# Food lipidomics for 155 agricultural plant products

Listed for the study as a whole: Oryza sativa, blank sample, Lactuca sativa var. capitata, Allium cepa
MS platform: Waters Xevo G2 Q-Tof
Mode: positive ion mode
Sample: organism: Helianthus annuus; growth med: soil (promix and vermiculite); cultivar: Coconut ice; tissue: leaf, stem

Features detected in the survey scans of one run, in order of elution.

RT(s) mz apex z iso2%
398 690.521 6.8e2 - -
398 856.662 6.2e2 - -
398 760.600 4.1e2 - -
398 696.635 3.7e2 - -
399 712.488 1.0e3 - -
399 708.693 5.3e2 - -
399 536.436 4.0e2 - -
399 739.722 3.4e2 - -
399 888.751 4.4e2 - -
399 739.692 9.7e2 - -
399 397.384 4.9e2 - -
399 1460.971 4.2e2 - -
399 575.504 3.9e2 - -
399 338.344 3.1e2 - -
400 780.563 6.0e2 - -
400 867.698 3.4e2 - -
400 842.652 3.2e2 - -
400 759.570 8.6e2 - -
400 169.133 5.2e2 - -
400 929.594 4.8e2 - -
400 930.616 4.5e2 - -
400 719.467 3.7e2 - -
400 673.469 3.2e2 - -
400 167.034 6.2e2 - -
400 708.682 3.8e2 1 -
400 553.545 3.3e2 - -
400 695.471 3.8e2 - -
401 1027.823 9.8e2 - -
401 622.611 6.3e2 - -
401 716.515 5.3e2 - -
401 887.761 5.2e2 - -
401 783.566 5.1e2 - -
401 697.487 4.0e2 - -
401 279.155 3.3e2 - -
401 111.093 3.2e2 - -
401 691.510 7.9e2 - -
401 698.657 4.0e2 - -
401 596.494 3.9e2 - -
401 114.092 3.5e2 - -
401 1464.999 8.3e2 - -
401 673.479 4.8e2 1 -
401 1026.815 1.3e3 - -
401 391.280 1.2e3 - -
401 183.148 6.4e2 - -
401 171.146 5.7e2 - -
401 882.695 3.5e2 - -
402 869.688 5.6e2 - -
402 689.493 5.5e2 - -
402 892.532 5.0e2 - -
402 338.338 4.4e2 - -
402 740.686 3.7e2 - -
402 425.386 3.2e2 - -
402 873.713 1.2e3 1 -
402 1026.804 6.0e2 - -
402 910.750 4.5e2 1 -
402 710.476 3.2e2 - -
402 756.547 1.0e3 - -
402 547.512 4.2e2 - -
402 738.677 3.9e2 - -
402 757.539 9.6e2 - -
402 861.721 5.3e2 - -
402 781.545 3.8e2 - -
402 1445.921 3.4e2 - -
403 898.726 1.0e3 - -
403 691.499 8.0e2 - -
403 895.555 5.9e2 - -
403 713.493 5.6e2 - -
403 1024.830 5.1e2 - -
403 750.627 5.0e2 - -
403 888.782 4.3e2 - -
403 149.933 7.8e2 - -
403 554.442 5.3e2 - -
403 896.721 4.6e2 - -
403 1052.847 3.6e2 - -
403 118.088 3.4e2 - -
403 149.024 8.9e2 - -
403 698.640 8.1e2 - -
403 170.126 6.2e2 - -
403 778.536 5.6e2 - -
403 781.557 5.1e2 - -
403 760.589 4.9e2 - -
403 887.734 4.4e2 - -
403 622.620 3.6e2 - -
403 882.675 3.5e2 - -
404 749.609 9.2e2 - -
404 908.523 5.1e2 - -
404 595.466 4.3e2 - -
404 1460.956 3.9e2 - -
404 885.558 3.1e2 - -
404 766.654 3.1e2 - -
404 894.544 9.0e2 - -
404 725.609 4.5e2 - -
404 899.720 4.5e2 - -
404 886.777 4.4e2 - -
404 1058.828 6.0e2 - -
404 716.529 5.2e2 - -
404 851.621 1.1e3 1 -
404 688.479 5.3e2 - -
404 703.610 4.7e2 - -
404 575.499 4.2e2 - -
404 710.641 3.7e2 - -
405 762.701 7.9e2 1 -
405 713.475 3.8e2 - -
405 1026.818 3.2e2 - -
405 873.581 1.1e3 - -
405 552.436 8.3e2 - -
405 885.692 6.3e2 - -
405 695.466 7.2e2 - -
405 748.697 6.2e2 - -
405 593.469 3.9e2 - -
405 761.675 3.6e2 - -
405 888.693 9.7e2 - -
405 780.552 8.1e2 - -
405 786.579 3.8e2 - -
406 691.507 8.0e2 - -
406 889.708 7.2e2 - -
406 722.647 6.6e2 - -
406 149.020 6.4e2 - -
406 1466.990 5.4e2 - -
406 784.556 4.8e2 - -
406 338.342 3.8e2 - -
406 170.129 8.9e2 - -
406 760.572 5.8e2 - -
406 907.528 3.1e2 - -
406 553.438 1.2e3 - -
406 536.432 9.1e2 - -
406 763.709 4.3e2 - -
406 757.568 3.8e2 - -
406 929.746 3.2e2 - -
406 851.623 3.2e2 - -
406 908.532 3.9e2 1 -
406 692.530 3.6e2 - -
406 710.456 3.3e2 - -
406 597.481 3.2e2 - -
407 899.733 9.8e2 - -
407 857.495 8.3e2 - -
407 580.464 7.6e2 - -
407 750.687 4.7e2 - -
407 782.568 9.4e2 - -
407 896.707 7.2e2 - -
407 892.547 7.2e2 - -
407 111.090 4.2e2 - -
407 908.519 3.8e2 1 -
407 129.101 3.6e2 - -
407 183.153 3.1e2 - -
407 710.672 5.2e2 - -
407 855.519 1.1e3 1 -
407 1054.847 9.8e2 - -
407 778.522 7.1e2 - -
407 715.511 5.8e2 - -
408 697.476 4.1e2 - -
408 1438.980 3.6e2 - -
408 762.693 3.3e2 - -
408 595.481 7.9e2 - -
408 149.930 7.5e2 - -
408 1008.809 6.9e2 1 -
408 581.466 5.7e2 - -
408 190.956 5.7e2 - -
408 576.496 5.3e2 - -
408 1460.988 5.0e2 - -
408 695.448 4.2e2 - -
408 868.670 4.1e2 - -
408 767.657 3.2e2 - -
408 756.543 8.8e2 - -
409 857.518 1.2e3 1 -
409 1008.821 7.1e2 1 -
409 535.517 5.3e2 - -
409 561.525 4.4e2 - -
409 751.642 3.9e2 - -
409 593.467 3.4e2 - -
409 895.536 3.3e2 - -
409 1464.003 7.4e2 - -
409 1057.799 6.3e2 - -
409 700.654 4.3e2 - -
409 170.127 9.1e2 - -
409 553.438 7.1e2 - -
409 552.427 5.5e2 - -
409 599.506 5.2e2 - -
409 886.725 5.0e2 - -
409 786.599 4.1e2 1 -
410 692.521 4.6e2 - -
410 900.728 4.6e2 - -
410 338.337 3.6e2 - -
410 910.747 3.2e2 - -
410 1460.962 3.1e2 - -
410 884.720 1.1e3 - -
410 759.575 6.4e2 - -
410 696.643 4.3e2 - -
410 856.684 3.9e2 - -
410 716.513 6.6e2 - -
410 873.707 6.1e2 - -
411 907.513 4.1e2 - -
411 169.134 3.6e2 - -
411 873.575 9.7e2 - -
411 1462.985 9.3e2 - -
411 691.507 8.2e2 - -
411 906.256 6.7e2 1 -
411 1448.000 5.6e2 - -
411 188.946 5.2e2 - -
411 1439.959 3.7e2 - -
411 1034.838 8.8e2 - -
411 1053.853 6.9e2 - -
411 756.555 6.8e2 - -
411 1035.814 6.7e2 - -
411 111.093 3.6e2 - -
412 188.957 9.1e2 - -
412 756.576 4.0e2 - -
412 553.447 7.1e2 - -
412 747.630 6.7e2 - -
412 886.596 5.6e2 - -
413 486.767 1.1e3 - -
413 972.528 1.0e3 1 -
413 485.766 8.0e2 - -
413 867.661 7.6e2 - -
413 712.507 4.0e2 - -
413 614.606 3.9e2 - -
413 970.559 3.2e2 - -
413 486.270 8.6e2 - -
413 970.521 7.7e2 - -
413 574.554 7.6e2 - -
413 1464.025 6.0e2 - -
413 722.713 5.6e2 - -
413 1466.964 5.2e2 - -
413 715.504 4.4e2 - -
413 575.505 4.2e2 - -
413 241.205 3.9e2 - -
414 296.261 5.6e2 - -
414 813.648 3.8e2 - -
414 761.598 3.3e2 - -
414 812.655 8.5e2 - -
414 813.669 5.9e2 - -
414 748.616 5.6e2 - -
414 718.540 3.7e2 - -
414 766.511 3.3e2 - -
415 1467.000 6.8e2 - -
415 760.572 4.0e2 - -
416 1465.972 1.1e3 - -
416 170.129 1.0e3 - -
416 118.088 3.4e2 - -
416 1466.009 1.1e3 - -
416 688.491 7.6e2 - -
416 757.552 5.4e2 - -
416 888.730 4.0e2 - -
417 894.538 1.1e3 - -
417 190.959 6.9e2 - -
417 886.770 4.7e2 - -
417 1053.867 4.6e2 - -
417 1078.839 4.2e2 - -
417 111.091 4.1e2 - -
417 167.035 3.7e2 - -
417 913.763 3.2e2 - -
417 1464.973 1.1e3 - -
417 713.494 6.7e2 - -
417 1466.042 5.8e2 - -
417 147.932 1.1e3 - -
417 780.556 8.0e2 - -
417 876.709 7.8e2 - -
417 697.462 3.6e2 - -
417 874.752 3.1e2 - -
417 429.370 3.1e2 - -
417 580.465 1.3e3 - -
417 975.818 7.2e2 1 -
417 188.958 6.0e2 - -
417 443.368 4.4e2 - -
417 493.494 4.3e2 - -
417 279.165 4.3e2 - -
417 1470.938 3.4e2 - -
418 758.568 1.2e3 - -
418 871.710 8.3e2 - -
418 912.765 4.9e2 - -
418 1051.885 3.8e2 - -
418 760.582 3.8e2 - -
418 691.524 5.2e2 - -
418 338.341 5.1e2 - -
418 568.416 5.1e2 - -
418 757.564 5.0e2 - -
418 710.462 4.8e2 - -
418 848.299 4.5e2 - -
418 673.475 4.3e2 - -
418 171.147 4.3e2 - -
418 1465.992 1.1e3 - -
418 847.302 4.2e2 - -
418 896.698 3.1e2 - -
419 1010.855 1.2e3 1 -
419 768.697 6.1e2 - -
419 884.728 5.1e2 - -
419 1052.884 4.6e2 1 -
419 713.501 6.0e2 - -
419 697.480 5.0e2 - -
419 846.279 4.8e2 - -
419 887.744 4.7e2 - -
419 877.709 4.1e2 - -
419 899.716 7.8e2 - -
419 581.463 6.5e2 - -
419 735.668 4.6e2 1 -
419 781.560 3.6e2 - -
420 780.540 7.9e2 - -
420 537.434 6.3e2 - -
420 750.691 5.3e2 - -
420 1438.959 3.6e2 - -
420 763.688 7.9e2 - -
420 727.636 7.8e2 1 -
420 728.615 4.7e2 - -
420 750.701 4.6e2 1 -
420 743.594 3.7e2 - -
421 425.393 9.5e2 - -
421 895.550 5.0e2 - -
421 1460.955 4.6e2 - -
421 493.485 4.2e2 - -
421 725.668 3.4e2 - -
422 712.479 1.2e3 - -
422 149.025 7.5e2 - -
422 780.567 5.4e2 - -
422 873.629 5.4e2 - -
422 510.519 5.2e2 - -
422 183.147 3.1e2 - -
422 575.535 1.3e3 - -
422 716.519 7.9e2 - -
422 884.713 6.7e2 - -
422 191.105 3.6e2 - -
423 747.608 1.3e3 - -
423 591.609 1.3e3 - -
423 941.653 1.0e3 - -
423 1447.938 5.6e2 - -
423 1462.995 4.4e2 - -
423 338.339 3.6e2 - -
424 871.693 7.3e2 - -
424 580.473 7.2e2 - -
424 596.486 4.7e2 - -
424 1011.806 3.9e2 - -
424 864.693 3.1e2 - -
425 888.750 1.2e3 - -
425 856.674 1.2e3 - -
425 715.508 5.6e2 - -
425 1465.954 4.6e2 - -
425 575.495 3.9e2 - -
425 139.120 3.5e2 - -
425 1464.971 1.1e3 - -
425 928.741 1.1e3 - -
425 698.583 9.3e2 - -
425 691.504 8.9e2 - -
425 826.673 8.5e2 1 -
425 889.784 5.6e2 - -
425 692.518 4.8e2 - -
425 553.443 4.6e2 - -
425 441.300 4.1e2 - -
425 716.489 3.1e2 - -
425 551.414 3.1e2 - -
426 817.610 1.4e3 1 -
426 882.704 1.1e3 - -
426 699.587 6.9e2 - -
426 188.955 6.5e2 - -
426 597.495 6.0e2 - -
426 868.686 5.7e2 - -
426 713.552 5.5e2 - -
426 695.459 5.4e2 - -
426 757.566 3.2e2 - -
427 712.490 1.3e3 1 -
427 753.658 3.7e2 - -
427 1441.986 3.4e2 - -
428 719.450 3.4e2 - -
428 1462.941 3.2e2 1 -
429 904.731 1.2e3 - -
429 1467.002 8.5e2 - -
429 873.554 6.5e2 - -
429 946.736 5.5e2 - -
429 978.782 5.2e2 - -
429 964.740 4.8e2 - -
429 895.546 3.3e2 - -
431 919.771 8.0e2 - -
431 767.664 8.0e2 - -
431 961.779 7.4e2 - -
431 1021.841 7.1e2 - -
431 1020.832 6.5e2 - -
431 188.959 5.6e2 - -
431 1008.821 5.0e2 - -
432 852.706 7.6e2 - -
432 1080.824 7.2e2 - -
432 896.705 6.5e2 - -
432 691.514 5.5e2 - -
432 716.525 5.0e2 - -
432 757.554 4.2e2 - -
432 241.203 3.3e2 - -
432 129.102 7.4e2 - -
432 715.522 5.2e2 - -
432 493.493 3.6e2 - -
433 710.472 6.2e2 - -
433 111.091 5.7e2 - -
433 1036.853 3.2e2 - -
433 878.720 1.2e3 - -
433 758.582 9.5e2 - -
433 596.490 7.5e2 - -
433 919.737 6.2e2 - -
433 510.526 5.8e2 - -
433 871.676 5.3e2 - -
433 493.503 5.2e2 - -
434 575.501 5.4e2 - -
434 169.135 4.4e2 - -
434 698.660 9.3e2 - -
434 118.087 5.0e2 - -
